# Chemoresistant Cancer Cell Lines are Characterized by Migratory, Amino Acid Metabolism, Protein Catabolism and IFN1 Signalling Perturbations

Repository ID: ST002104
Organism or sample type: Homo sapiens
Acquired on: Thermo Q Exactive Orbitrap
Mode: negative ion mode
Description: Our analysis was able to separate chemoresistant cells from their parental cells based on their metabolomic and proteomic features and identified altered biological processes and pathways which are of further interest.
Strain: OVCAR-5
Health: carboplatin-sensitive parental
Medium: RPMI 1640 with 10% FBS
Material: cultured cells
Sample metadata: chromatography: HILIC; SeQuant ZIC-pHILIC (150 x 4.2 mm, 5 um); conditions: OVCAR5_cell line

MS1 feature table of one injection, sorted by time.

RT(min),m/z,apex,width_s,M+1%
3.62,353.2328,9.9e5,15,-
3.62,372.7334,6.7e5,26,-
3.64,723.5947,1.0e6,30,-
3.64,426.9374,4.5e5,7,-
3.65,169.1230,1.0e6,13,-
3.65,713.5741,9.8e5,24,58
3.67,253.1441,7.3e5,15,-
3.67,571.2875,7.1e5,18,-
3.67,764.5072,4.9e5,16,-
3.68,374.7315,9.9e5,35,-
3.68,329.1905,8.5e5,14,-
3.68,187.1337,6.5e5,9,-
3.68,219.8634,3.6e5,16,-
3.70,255.2106,1.6e6,13,-
3.70,565.5584,1.0e6,32,-
3.70,685.5423,8.0e5,23,-
3.70,569.2723,6.7e5,22,48
3.70,96.9599,6.1e5,12,-
3.70,94.0672,3.2e5,11,-
3.71,667.5318,1.3e6,28,-
3.71,238.1080,7.6e5,25,-
3.71,363.7331,6.7e5,30,-
3.71,313.2744,5.6e5,16,-
3.71,420.2961,5.5e5,30,-
3.71,654.4905,5.2e5,16,-
3.71,678.4991,4.4e5,7,-
3.71,91.1768,2.7e5,17,-
3.73,807.5939,6.7e5,24,-
3.73,389.2690,6.4e5,14,-
3.73,455.1979,3.3e5,14,-
3.74,215.1650,9.3e5,20,-
3.74,157.0504,5.2e5,14,-
3.74,483.6273,4.1e5,9,-
3.74,337.3302,3.7e5,5,-
3.74,129.0555,3.6e5,7,-
3.74,206.8354,3.5e5,7,-
3.74,384.7006,3.2e5,6,-
3.76,498.2886,1.1e6,15,-
3.76,696.5662,8.8e5,17,-
3.76,299.7961,3.8e5,17,-
3.76,557.3282,3.6e5,5,-
3.77,155.1074,4.8e5,16,-
3.77,230.8271,4.2e5,6,-
3.77,463.6643,3.0e5,6,-
3.77,176.8677,2.6e5,6,-
3.79,138.8598,9.8e5,22,-
3.79,200.1414,6.7e5,12,-
3.79,584.3546,6.0e5,19,-
3.79,319.7596,4.6e5,16,-
3.79,480.3080,3.8e5,10,-
3.80,582.3399,1.7e6,30,-
3.80,255.2852,7.7e5,7,-
3.80,431.9922,5.6e5,11,-
3.80,519.9211,4.7e5,11,-
3.80,294.7992,3.4e5,10,-
3.80,743.5407,3.2e5,10,-
3.82,943.6477,4.5e5,5,-
3.82,130.9310,4.1e5,5,-
3.82,94.0674,2.8e5,10,-
3.83,488.5980,5.0e5,14,-
3.83,229.7907,4.9e5,15,-
3.83,402.6666,3.0e5,7,-
3.85,413.0235,9.4e5,12,-
3.85,307.7610,6.1e5,27,-
3.85,415.0216,5.6e5,10,-
3.85,92.0669,3.1e5,13,-
3.85,178.8659,2.6e5,5,-
3.86,691.3988,1.1e6,13,49
3.86,663.3670,6.4e5,9,-
3.86,521.9196,5.8e5,10,-
3.86,295.7674,4.4e5,14,-
3.86,390.7258,4.3e5,17,-
3.86,427.1679,3.7e5,7,-
3.86,762.5480,3.1e5,10,-
3.86,456.6626,2.5e5,6,-
3.88,432.9867,2.5e6,12,19
3.88,240.9129,5.3e5,14,-
3.88,374.2632,4.4e5,8,-
3.88,729.1107,4.0e5,6,-
3.89,652.4929,5.6e5,21,-
3.89,202.0903,3.8e5,12,-
3.89,117.0343,3.8e5,5,-
3.89,454.6632,3.3e5,6,-
3.91,563.5597,1.4e6,26,-
3.91,557.3282,4.4e5,7,-
3.91,874.6160,4.1e5,16,-
3.92,494.5917,1.3e6,14,-
3.92,561.5621,1.3e6,24,-
3.92,490.5956,1.1e6,20,-
3.92,478.6241,6.7e5,31,-
3.92,255.1962,6.1e5,6,-
3.92,785.4257,4.7e5,9,-
3.92,384.6988,3.8e5,5,-
3.92,678.4973,3.5e5,5,-
3.94,470.6314,1.2e6,25,-
3.94,371.2181,5.8e5,7,-
3.94,129.0555,2.5e5,5,-
3.97,848.5936,1.6e6,53,-
3.97,452.3315,9.8e5,42,-
3.98,232.7633,2.1e6,18,-
3.98,209.8273,2.1e6,19,-
3.98,542.3449,1.0e6,7,-
3.98,94.9804,8.5e5,21,-
4.03,242.1753,2.6e6,17,-
4.03,405.0090,9.1e5,5,-
4.06,278.7966,2.0e6,34,-
4.07,482.9069,2.2e6,15,-
4.09,381.0125,2.4e6,14,-
4.09,202.1886,2.4e6,7,-
4.09,442.9343,1.7e6,8,-
4.10,565.8446,1.9e6,18,-
4.12,299.0473,1.9e6,17,-
4.12,92.0671,1.2e6,12,-
4.13,352.0034,2.8e6,14,-
4.13,354.0019,2.4e6,14,-
4.13,223.1301,1.3e6,4,-
4.15,571.8384,2.2e6,14,-
4.15,806.5916,2.0e6,48,-
4.15,986.7384,2.0e6,7,-
4.16,201.2014,2.3e6,14,-
4.16,155.1434,1.7e6,16,-
4.16,390.9815,1.6e6,17,-
4.18,202.1373,2.7e6,14,-
4.18,469.9455,1.4e6,8,-
4.19,411.2921,2.1e6,14,-
4.19,612.4528,1.7e6,6,-
4.21,202.6016,2.5e6,7,-
4.22,129.0918,2.5e6,11,-
4.22,429.3026,2.1e6,12,-
4.22,492.5938,1.8e6,26,-
4.24,199.7125,2.7e6,6,-
4.24,740.4953,1.7e6,12,-
4.24,202.1776,9.2e5,5,-
4.25,201.0738,2.4e6,5,-
4.25,201.1025,1.7e6,8,-
4.25,373.2586,1.4e6,7,-
4.25,184.1416,1.1e6,8,-
4.27,365.7313,1.4e6,20,-
4.27,293.1757,1.1e6,17,-
4.28,399.6652,2.6e6,26,-
4.28,567.4428,2.3e6,26,-
4.28,285.2704,1.3e6,14,-
4.28,315.2899,9.8e5,9,-
4.28,200.9989,6.2e5,8,-
4.30,236.7589,9.4e5,14,-
4.30,478.6240,9.4e5,24,-
4.30,223.1306,5.2e5,4,-
4.31,257.2052,1.7e6,8,-
4.31,848.5946,1.1e6,20,-
4.31,793.5422,1.1e6,14,-
4.31,542.3452,6.9e5,6,-
4.33,199.1705,1.0e6,19,-
4.33,301.7939,6.2e5,10,-
4.33,347.2795,4.2e5,7,-
4.34,336.3265,5.6e5,9,-
4.34,313.7332,4.9e5,7,-
4.34,138.8598,4.8e5,11,-
4.34,516.3309,4.7e5,11,-
4.37,565.5584,1.6e6,18,-
4.37,367.7296,8.0e5,21,-
4.37,559.5640,5.8e5,12,-
4.37,216.7951,4.8e5,8,-
4.37,656.4882,4.6e5,14,-
4.37,678.4991,4.3e5,7,-
4.39,234.7614,2.3e6,15,-
4.39,189.8645,2.1e6,13,-
4.39,156.0664,1.9e6,8,-
4.39,470.6313,1.9e6,24,-
4.39,230.7662,1.9e6,17,-
4.39,561.5617,1.4e6,16,-
4.39,652.4930,7.6e5,13,-
4.39,567.5558,7.0e5,12,-
4.39,188.0922,5.7e5,6,-
4.39,381.2029,5.2e5,10,-
4.39,141.0919,4.6e5,11,-
4.39,849.5997,4.1e5,14,-
4.39,91.1767,2.8e5,14,-
4.40,98.9336,1.6e6,15,-
4.40,231.1232,9.4e5,8,-
4.40,654.4910,7.0e5,13,-
4.40,473.6321,3.9e5,11,-
4.42,96.9354,2.7e6,14,-
4.42,201.1859,1.2e6,5,-
4.42,337.0856,6.2e5,9,-
4.42,764.5648,3.5e5,13,-
4.43,171.1022,9.1e5,9,-
4.43,214.7974,6.8e5,13,-
4.43,187.1337,5.3e5,7,-
4.45,200.0754,6.0e5,5,-
4.45,212.7998,4.9e5,10,-
4.45,178.8659,2.6e5,4,-
4.46,515.3275,2.1e6,27,-
4.46,176.0713,3.5e5,11,-
4.46,844.5694,3.4e5,14,-
4.46,766.5232,2.6e5,4,-
4.48,563.5601,1.8e6,17,-
4.48,490.5955,1.2e6,19,-
4.48,464.3003,9.0e5,5,-
4.48,336.1020,7.9e5,5,-
4.48,763.5587,7.2e5,15,-
4.48,587.2014,7.1e5,5,-
4.48,201.1030,5.8e5,5,-
4.48,639.3421,4.9e5,10,-
4.48,165.0554,4.7e5,9,-
4.48,794.5462,3.3e5,15,-
4.48,292.7840,3.1e5,8,-
4.48,834.6187,2.7e5,16,-
4.50,323.1065,2.7e6,5,12
4.50,317.8840,2.2e6,4,-
4.50,315.8863,1.6e6,5,-
4.50,406.8163,1.6e6,4,-
4.50,187.0067,1.4e6,27,-
4.50,189.1128,1.3e6,5,-
4.50,178.0870,1.2e6,5,-
4.50,281.8504,1.1e6,3,-
4.50,231.5889,1.1e6,4,-
4.50,283.8483,1.1e6,4,-
4.50,404.8189,1.1e6,4,-
4.50,370.7826,1.1e6,3,-
4.50,174.0226,9.3e5,4,-
4.50,272.1396,7.9e5,4,-
4.50,374.7787,7.5e5,5,-
4.50,372.1554,6.2e5,7,-
4.50,585.2022,5.4e5,12,-
4.50,217.9881,5.0e5,4,-
4.50,214.1448,4.7e5,4,-
4.50,488.5984,4.3e5,11,-
4.50,407.2797,4.1e5,5,-
4.50,579.5281,4.1e5,9,-
4.50,256.1183,3.5e5,5,-
4.50,193.0513,3.0e5,7,-
4.50,128.0351,2.4e5,50,-
4.51,513.1534,2.1e6,3,-
4.51,211.0576,1.7e6,3,-
4.51,171.0660,1.5e6,4,-
4.51,275.1033,1.4e6,3,-
4.51,206.0820,1.3e6,5,-
4.51,149.0607,9.6e5,4,-
4.51,157.0867,8.6e5,5,-
4.51,257.1759,7.6e5,4,-
4.51,229.1339,6.9e5,4,-
4.51,173.1182,6.7e5,5,-
4.51,241.1441,6.4e5,3,-
4.51,372.7332,6.4e5,5,-
4.51,184.0976,6.3e5,3,-
4.51,227.1285,6.2e5,5,-
4.51,127.0762,6.1e5,5,-
4.51,169.0866,5.8e5,4,-
4.51,485.6256,5.7e5,5,-
4.51,143.0712,5.6e5,5,-
4.51,131.0711,5.5e5,7,-
4.51,481.6295,5.4e5,10,-
4.51,185.0816,5.3e5,4,-
4.51,101.0606,5.1e5,5,-
4.51,396.6931,5.1e5,5,-
4.51,487.3048,4.9e5,5,-
4.51,465.6619,4.9e5,5,-
4.51,273.1706,4.8e5,5,-
4.51,583.5247,4.0e5,13,-
4.51,199.0972,3.8e5,5,-
4.51,225.0769,3.6e5,4,-
4.51,186.0768,2.8e5,5,-
4.53,114.9358,2.3e6,5,-
4.53,423.1222,2.1e6,4,-
4.53,305.7627,2.1e6,6,-
4.53,283.8006,2.0e6,12,-
4.53,579.9512,2.0e6,7,18
4.53,516.0298,1.9e6,5,-
4.53,301.7669,1.8e6,7,-
4.53,392.6976,1.7e6,4,-
4.53,203.8679,1.6e6,5,-
4.53,227.5496,1.6e6,4,-
4.53,127.8970,1.6e6,56,-
4.53,198.8646,1.5e6,5,-
4.53,394.6955,1.4e6,5,-
4.53,205.8661,1.4e6,5,-
4.53,577.9530,1.4e6,7,-
4.53,220.0645,1.3e6,5,-
4.53,518.0271,1.2e6,5,-
4.53,287.7971,1.1e6,17,-
4.53,357.0610,1.1e6,4,-
4.53,374.7315,1.1e6,5,-
4.53,157.0503,9.0e5,6,-
4.53,376.7291,7.9e5,5,-
4.53,294.7985,7.8e5,5,-
4.53,390.6988,7.8e5,5,-
4.53,307.7608,6.6e5,8,-
4.53,517.0250,6.6e5,6,-
4.53,547.9917,5.7e5,3,-
4.53,292.8008,5.4e5,5,-
4.53,266.4785,5.2e5,5,-
4.53,483.6281,4.9e5,8,-
4.53,463.6641,4.8e5,5,-
4.53,213.0765,4.5e5,5,-
4.53,302.9777,4.3e5,4,-
4.53,261.1361,4.3e5,4,-
4.53,289.4719,4.1e5,5,-
4.53,344.0349,4.0e5,4,-
4.53,229.1441,3.6e5,5,-
4.53,604.9643,3.5e5,3,-
4.53,514.6730,3.2e5,7,-
4.53,520.0203,3.1e5,5,-
4.53,207.8647,2.7e5,8,-
4.54,254.6974,1.1e6,4,28
4.54,578.9470,9.4e5,6,-
4.54,515.0236,8.5e5,6,-
4.54,328.1517,5.4e5,5,-
4.56,288.1561,7.4e5,6,-
4.57,576.9458,5.8e5,8,-
4.57,480.1994,4.3e5,10,-
4.60,173.0453,4.0e5,18,-
4.60,239.0935,2.7e5,15,-
4.62,479.1959,1.5e6,13,-
4.62,469.1166,6.1e5,11,24
4.63,188.0925,5.0e5,10,-
4.63,291.9624,3.4e5,25,-
4.63,187.0608,2.4e5,9,-
4.66,436.1411,3.5e5,15,-
4.66,238.7561,3.0e5,22,-
4.68,190.0541,2.7e6,15,11
4.69,96.9354,2.7e6,10,-
4.69,351.1016,7.9e5,11,-
4.69,465.1803,4.6e5,17,-
4.69,287.9526,4.1e5,22,-
4.69,289.9498,3.7e5,17,-
4.69,119.9072,3.1e5,46,-
4.69,332.6595,3.1e5,34,-
4.71,205.7955,2.9e5,17,-
4.71,229.7905,2.5e5,20,-
4.71,315.7312,2.3e5,27,-
4.72,675.3885,6.3e5,17,43
4.72,143.0347,3.3e5,38,-
4.74,393.2000,2.5e5,20,-
4.75,103.0398,2.6e6,8,-
4.75,613.3881,1.3e6,20,-
4.77,236.7586,1.6e6,25,-
4.80,168.0498,2.5e5,21,-
4.81,614.3912,5.0e5,18,37
4.83,98.9336,1.7e6,21,-
4.86,172.0613,6.9e5,16,-
4.86,205.8680,4.3e5,8,-
4.86,330.6620,3.4e5,21,-
4.86,139.0068,3.1e5,66,-
4.86,438.1334,2.9e5,18,-
4.87,118.8969,2.1e6,113,-
4.87,212.7999,1.9e6,126,-
4.87,218.7929,4.6e5,45,-
4.87,289.9649,4.2e5,29,-
4.87,323.6935,3.8e5,14,-
4.87,218.5631,2.4e5,16,-
4.87,205.8003,2.4e5,12,-
4.89,116.0715,3.8e5,85,-
4.89,285.8465,3.3e5,44,-
4.92,216.7951,1.6e6,125,-
4.92,205.8163,4.7e5,74,-
4.92,163.8817,3.2e5,26,-
4.93,261.7801,2.3e5,65,-
4.95,122.8980,1.1e6,46,-
4.98,257.7847,3.2e5,35,-
5.00,198.8294,2.9e5,16,-
5.00,170.9966,2.9e5,68,-
5.00,167.0575,2.9e5,30,-
5.01,205.8116,5.4e5,79,-
5.03,204.8381,7.3e5,91,-
5.03,208.8333,4.1e5,25,-
5.03,205.8649,3.3e5,7,-
5.04,305.7281,6.2e5,72,-
5.04,203.8187,3.2e5,44,-
5.06,130.0871,1.3e6,96,-
5.06,370.7822,8.3e5,63,-
5.06,196.8317,6.0e5,95,-
5.06,321.6961,3.9e5,22,-
5.07,89.0242,1.7e6,49,-
5.10,113.9887,5.8e5,45,-
5.12,300.7582,1.0e6,93,-
5.12,296.7279,2.8e5,46,-
5.13,259.7824,3.6e5,86,-
5.15,283.8483,1.1e6,65,-
5.15,394.6605,3.2e5,39,-
5.15,307.7258,3.0e5,54,-
5.15,275.9488,2.5e5,31,-
5.16,161.8843,1.3e6,103,-
5.19,159.8865,1.6e6,117,-
5.19,372.7805,1.0e6,64,-
5.21,172.9910,1.8e6,51,10
5.21,281.8502,1.3e6,60,-
5.21,303.7302,7.2e5,72,-
5.24,293.7703,8.5e5,87,-
5.24,205.8519,5.4e5,90,-
5.24,203.8537,4.5e5,96,-
5.25,98.9336,2.3e6,25,-
5.25,392.6627,3.5e5,61,-
5.25,309.1074,2.6e5,16,-
5.27,625.3266,2.9e5,37,-
5.28,351.1016,1.2e6,44,-
5.28,301.7323,4.0e5,66,-
5.28,461.7139,3.9e5,23,-
5.28,294.7300,3.6e5,25,-
5.28,849.6003,2.3e5,18,-
5.30,178.0506,1.2e6,80,-
